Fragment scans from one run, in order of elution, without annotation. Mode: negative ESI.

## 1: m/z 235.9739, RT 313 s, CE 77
59.0139 100
89.4074 9
98.4350 10
227.6647 12

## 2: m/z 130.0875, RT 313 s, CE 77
84.0818 1
130.0876 100

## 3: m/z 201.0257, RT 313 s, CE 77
59.0139 100
61.9885 2
120.9884 1
157.0361 7
201.0261 8

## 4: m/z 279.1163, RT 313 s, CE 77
59.0141 12
105.8721 8
137.1047 100
237.1057 8
243.3077 8
279.1170 10

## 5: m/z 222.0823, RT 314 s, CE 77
52.1147 6
59.5604 7
61.9885 100
88.7884 6
121.1709 7
123.9023 45
130.7765 6

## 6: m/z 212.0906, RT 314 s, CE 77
74.6106 7
92.9439 7
98.3394 7
104.6188 7
120.4775 7
130.0877 100
196.9557 8

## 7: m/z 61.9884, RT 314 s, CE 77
45.9935 6
61.9885 100

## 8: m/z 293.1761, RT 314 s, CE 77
71.0142 6
79.0513 3
87.0549 3
161.9773 3
177.0923 3
192.1161 9
218.0952 3
220.1471 47
221.1550 100
236.1060 60
260.7405 3
293.1774 5

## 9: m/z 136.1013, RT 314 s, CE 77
68.9931 1
75.3380 1
136.1011 100

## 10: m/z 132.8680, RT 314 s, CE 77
42.3140 2
47.2468 2
47.6227 2
60.8429 2
132.8682 100

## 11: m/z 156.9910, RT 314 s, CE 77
50.0554 9
59.0140 100
114.8583 8

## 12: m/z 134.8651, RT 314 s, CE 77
94.9993 2
108.8715 2
127.8473 2
134.8656 100

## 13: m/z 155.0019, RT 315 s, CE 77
45.4992 100
122.7848 88

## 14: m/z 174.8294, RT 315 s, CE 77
41.4672 24
48.5071 25
57.0906 24
62.4569 23
63.7753 26
115.3061 26
174.8289 100

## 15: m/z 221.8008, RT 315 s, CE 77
61.9885 100
94.9354 8
115.0955 8
123.9025 60
221.8011 8

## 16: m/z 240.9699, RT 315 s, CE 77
59.0139 100
72.8812 20
127.0562 18
141.1612 18
183.9819 20

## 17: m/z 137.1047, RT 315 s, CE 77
46.0016 1
90.0958 1
137.1048 100

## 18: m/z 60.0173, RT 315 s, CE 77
60.0173 100

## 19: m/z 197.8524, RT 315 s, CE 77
44.9622 4
51.9635 4
61.9884 100
153.1420 4

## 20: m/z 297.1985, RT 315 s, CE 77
137.1048 100
189.0289 5
247.0353 4
270.0239 6

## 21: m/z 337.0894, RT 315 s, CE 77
57.1073 61
61.9885 100
69.3022 62
91.0091 77
161.1362 60

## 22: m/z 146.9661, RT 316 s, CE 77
45.9935 4
61.9885 100
146.9666 1

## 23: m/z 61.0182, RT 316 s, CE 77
61.0182 100

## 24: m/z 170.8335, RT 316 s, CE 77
51.9571 8
105.1265 8
154.0687 12
170.8334 100

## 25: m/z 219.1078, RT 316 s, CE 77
55.4858 2
58.6419 2
59.0140 5
59.1420 2
60.7381 2
69.6284 2
103.1707 2
137.1047 100
158.2920 2

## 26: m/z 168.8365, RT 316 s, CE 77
72.0093 15
124.8747 13
152.0622 25
168.8365 100

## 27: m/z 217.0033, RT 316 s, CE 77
59.0139 100
125.0130 3
144.1200 3
174.9926 34
217.0032 8

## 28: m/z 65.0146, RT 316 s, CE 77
54.9662 5
65.0147 100

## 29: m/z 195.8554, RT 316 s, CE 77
52.3099 4
61.9885 100
66.3174 5
99.7992 4
101.5267 4

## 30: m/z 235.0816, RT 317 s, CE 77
59.0140 44
71.8868 7
137.1048 100

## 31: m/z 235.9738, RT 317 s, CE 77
59.0139 100
156.5070 11
177.0912 17
192.4881 11

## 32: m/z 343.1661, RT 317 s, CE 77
57.4330 47
90.7364 44
137.1054 100

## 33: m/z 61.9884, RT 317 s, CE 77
45.9935 7
61.9885 100

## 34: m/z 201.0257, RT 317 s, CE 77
59.0139 100
61.9884 2
157.0356 7
187.2206 1
201.0251 6

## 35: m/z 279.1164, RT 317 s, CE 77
59.0139 19
78.9998 9
137.1048 100
237.1042 11
279.1168 13

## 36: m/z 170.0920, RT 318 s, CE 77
72.0092 40
97.0756 7
109.0756 4
153.0656 100
170.0922 64

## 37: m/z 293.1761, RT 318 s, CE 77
71.0142 6
134.1617 4
192.1156 8
193.1614 4
220.1472 54
221.1549 100
236.1056 63
236.1337 5
293.1780 4

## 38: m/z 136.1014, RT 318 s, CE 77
42.6374 2
51.7581 2
55.4082 2
62.3355 2
68.5181 2
68.8660 2
69.7975 2
70.7040 1
71.2140 2
136.1013 100

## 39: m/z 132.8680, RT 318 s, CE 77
42.7227 3
44.3528 2
46.6849 2
132.8681 100

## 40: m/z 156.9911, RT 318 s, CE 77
46.9465 10
59.0140 100
71.0806 8
112.9229 10

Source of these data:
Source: Escherichia coli
Instrument: Thermo Orbitrap Exploris 240
Material: bacterial cell pellet
Strain: clinical isolate
Dose: 4x MIC
Time: 2 h
Title: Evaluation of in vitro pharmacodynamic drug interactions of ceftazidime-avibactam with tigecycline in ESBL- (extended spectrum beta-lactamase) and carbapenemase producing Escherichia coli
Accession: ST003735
